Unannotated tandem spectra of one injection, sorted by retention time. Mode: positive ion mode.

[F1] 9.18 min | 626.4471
peakList = [(115.1114, 25), (117.0917, 56), (173.1531, 100), (175.1331, 37), (231.1939, 37), (233.1761, 31), (255.1599, 26), (289.2365, 35), (311.2192, 40), (313.1991, 26), (371.2382, 57), (389.2510, 55), (408.2730, 31), (427.2997, 28), (429.2799, 50), (445.3113, 25), (487.3239, 39), (505.3372, 32), (563.3724, 35), (621.4216, 28), (623.0361, 28)]

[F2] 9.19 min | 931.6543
peakList = [(115.1114, 12), (117.0907, 6), (173.1537, 28), (174.1592, 6), (175.1333, 4), (185.1354, 8), (214.1555, 9), (231.1950, 10), (232.2036, 5), (233.1769, 6), (243.1761, 6), (272.1947, 3), (289.2370, 5), (313.1996, 4), (347.2737, 3), (371.2401, 8), (389.2484, 3), (429.2801, 7), (445.3149, 3), (486.3489, 5), (487.3255, 4), (621.4122, 3), (727.5095, 3), (737.4966, 4), (928.1718, 7), (928.6745, 4), (929.1765, 5), (931.6548, 100)]

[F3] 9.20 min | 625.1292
peakList = [(115.1119, 87), (117.0912, 49), (173.1533, 100), (175.1322, 21), (214.1586, 18), (231.1950, 54), (233.1714, 20), (311.2218, 22), (369.2608, 27), (371.2392, 28), (387.2735, 23), (389.2502, 19), (409.2568, 21), (429.2825, 32), (445.3164, 31), (485.3416, 32), (487.3254, 30), (505.3365, 19), (563.3736, 27), (621.4191, 43), (622.0272, 63), (623.0287, 25)]

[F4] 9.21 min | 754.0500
peakList = [(115.1120, 48), (117.0912, 33), (173.1535, 100), (174.1577, 12), (175.1330, 10), (185.1350, 10), (214.1546, 23), (231.1952, 51), (233.1757, 23), (243.1767, 14), (255.1567, 13), (272.1978, 8), (289.2353, 15), (311.2194, 15), (313.1973, 7), (347.2791, 10), (369.2610, 14), (371.2399, 15), (387.2705, 13), (427.3004, 13), (429.2806, 20), (445.3111, 12), (487.3235, 11), (503.3553, 9), (543.3802, 8), (727.5051, 11), (728.0057, 8), (737.5048, 10)]

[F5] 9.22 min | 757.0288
peakList = [(115.1123, 2), (117.0922, 1), (173.1534, 5), (174.1567, 1), (185.1332, 1), (214.1554, 1), (231.1947, 2), (233.1763, 1), (311.2195, 1), (347.2795, 1), (369.2598, 1), (371.2409, 1), (387.2714, 1), (427.3033, 1), (429.2830, 2), (485.3457, 1), (487.3250, 1), (727.5049, 1), (728.0066, 1), (737.5027, 1), (757.0295, 100)]

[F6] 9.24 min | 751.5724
peakList = [(115.1119, 39), (117.0916, 25), (173.1539, 100), (174.1559, 10), (175.1323, 14), (185.1338, 13), (214.1549, 13), (231.1955, 37), (232.1965, 5), (233.1742, 23), (243.1755, 5), (289.2360, 10), (291.2169, 5), (311.2182, 8), (347.2784, 6), (369.2603, 8), (371.2398, 14), (387.2711, 7), (427.3024, 7), (429.2814, 13), (445.3126, 7), (485.3437, 6), (487.3220, 9), (503.3541, 6), (543.3865, 5), (545.3627, 5), (561.3969, 5), (737.5003, 5)]

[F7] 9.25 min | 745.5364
peakList = [(115.0750, 12), (115.1118, 40), (117.0912, 24), (173.1536, 100), (174.1583, 14), (175.1324, 12), (231.1946, 29), (232.1998, 5), (233.1751, 18), (255.1572, 11), (289.2383, 10), (311.2180, 11), (313.1974, 6), (347.2784, 5), (369.2595, 14), (371.2384, 20), (372.2442, 7), (387.2716, 7), (427.3025, 8), (429.2828, 23), (430.2846, 6), (445.3133, 12), (485.3426, 8), (487.3239, 10), (543.3897, 7), (544.3854, 5), (601.4306, 7), (619.4392, 6)]

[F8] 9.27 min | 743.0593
peakList = [(115.1118, 36), (117.0912, 38), (173.1537, 100), (174.1577, 6), (175.1327, 18), (231.1950, 23), (233.1754, 20), (255.1560, 8), (289.2362, 5), (311.2183, 9), (313.1978, 4), (369.2612, 11), (371.2390, 13), (387.2721, 10), (427.3033, 9), (429.2820, 14), (430.2825, 4), (445.3147, 8), (485.3441, 7), (487.3253, 10), (503.3516, 5), (543.3878, 8), (545.3676, 6), (561.3958, 4), (601.4278, 9), (619.4365, 5), (659.4699, 5), (717.5089, 5)]

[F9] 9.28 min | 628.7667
peakList = [(115.1129, 10), (173.1518, 16), (231.1929, 11), (255.1560, 6), (311.2172, 8), (369.2613, 10), (371.2423, 9), (429.2840, 7), (487.3240, 7), (495.3375, 5), (583.3945, 6), (601.4308, 6), (621.4155, 6), (628.7676, 100)]

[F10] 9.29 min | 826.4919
peakList = [(117.0910, 7), (157.1284, 9), (161.0603, 7), (166.1003, 8), (174.1891, 9), (175.1340, 9), (177.0551, 7), (219.1750, 8), (226.9554, 7), (297.8216, 7), (462.6938, 8), (467.2972, 9), (469.9226, 8), (530.8710, 8), (561.3759, 5), (756.1174, 6), (756.4316, 6), (756.5270, 100), (756.9590, 6), (757.0275, 76), (757.5279, 30), (758.0339, 18), (758.6923, 7), (767.5327, 7), (822.5523, 15), (823.2306, 8)]

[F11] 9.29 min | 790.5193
peakList = [(756.5268, 100), (757.0288, 85), (757.5300, 43), (758.0349, 14), (758.5333, 7)]

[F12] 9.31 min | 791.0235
peakList = [(756.5275, 100), (757.0288, 84), (757.5307, 38), (758.0288, 14), (758.5340, 5)]

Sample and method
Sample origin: Homo sapiens
MS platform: maXis
Preparation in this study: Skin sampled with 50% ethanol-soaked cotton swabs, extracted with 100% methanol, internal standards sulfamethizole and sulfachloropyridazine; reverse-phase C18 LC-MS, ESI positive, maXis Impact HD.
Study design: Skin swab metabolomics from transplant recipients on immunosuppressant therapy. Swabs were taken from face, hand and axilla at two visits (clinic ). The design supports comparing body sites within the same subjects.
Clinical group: transplant recipients, chronic illness
Treatment: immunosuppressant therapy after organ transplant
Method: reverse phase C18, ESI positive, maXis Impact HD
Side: Left
Time: clinic visit
Extract: methanol 100%
Material: axilla skin swab
Title: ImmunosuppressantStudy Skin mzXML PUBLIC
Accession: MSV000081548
